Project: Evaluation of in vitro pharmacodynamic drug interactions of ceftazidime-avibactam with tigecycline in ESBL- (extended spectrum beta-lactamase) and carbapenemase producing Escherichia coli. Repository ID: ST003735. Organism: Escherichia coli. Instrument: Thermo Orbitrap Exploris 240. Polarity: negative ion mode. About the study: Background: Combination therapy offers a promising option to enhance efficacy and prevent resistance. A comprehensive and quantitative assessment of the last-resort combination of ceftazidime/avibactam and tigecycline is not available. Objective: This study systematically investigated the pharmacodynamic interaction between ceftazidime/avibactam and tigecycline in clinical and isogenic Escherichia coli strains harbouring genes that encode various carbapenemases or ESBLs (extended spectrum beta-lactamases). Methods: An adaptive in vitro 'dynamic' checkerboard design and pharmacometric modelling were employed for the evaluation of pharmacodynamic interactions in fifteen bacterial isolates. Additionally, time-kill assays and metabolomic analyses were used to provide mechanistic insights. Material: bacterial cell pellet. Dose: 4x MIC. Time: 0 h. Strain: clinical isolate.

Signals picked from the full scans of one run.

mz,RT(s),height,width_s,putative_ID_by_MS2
111.0201,82,1.3e7,4,
107.0364,82,6.8e6,4,
143.1079,82,5.6e6,3,
145.0521,82,3.6e6,4,C7H5N4-
325.1846,83,7.8e6,10,C18H29O3S-
311.1689,84,1.1e7,9,C17H27O3S-
65.0146,84,9.5e6,4,
297.1532,86,4.9e6,8,
61.9884,88,9.8e6,13,
293.1761,88,4.4e7,5,
111.0201,88,1.7e7,11,
309.1709,88,5.1e6,6,C17H25O5-
236.1056,88,3.4e6,4,
221.1549,88,2.5e6,4,C14H21O2-
106.0412,90,3.3e7,3,C5H4N3-
129.0923,90,3.3e6,3,
311.1867,91,6.1e6,5,
61.9884,92,9.2e6,3,
145.0522,92,3.2e6,2,
106.0412,93,3.2e7,3,C5H4N3-
83.0252,93,7.4e6,3,C3H3N2O-
107.0365,93,3.0e6,4,
747.5182,94,3.4e7,4,PG 34:1; C40H77O10P [M-H]-
745.5024,94,2.2e7,4,PG 34:2; C40H75O10P [M-H]-
773.5334,94,1.2e7,4,PG 36:2; C42H79O10P [M-H]-
717.4710,94,6.8e6,4,PG 32:2; C38H71O10P [M-H]-
733.5024,94,2.7e6,3,PG 33:1; C39H75O10P [M-H]-
719.4868,94,4.5e7,3,PG 32:1; C38H73O10P [M-H]-
61.9884,94,1.0e7,3,
691.4554,94,4.8e6,4,PG 30:1; C36H69O10P [M-H]-
693.4714,94,4.6e6,4,
115.0766,95,4.4e6,4,
716.5236,96,1.3e7,3,PE 34:1; C39H76NO8P [M-H]-
112.9857,96,1.1e7,2,
165.0229,96,6.5e6,2,C5H9O4S-
114.9364,96,5.6e6,2,
253.1447,96,4.5e6,4,
742.5389,96,4.2e6,3,
116.9346,96,2.4e6,2,
123.9022,96,2.3e6,4,
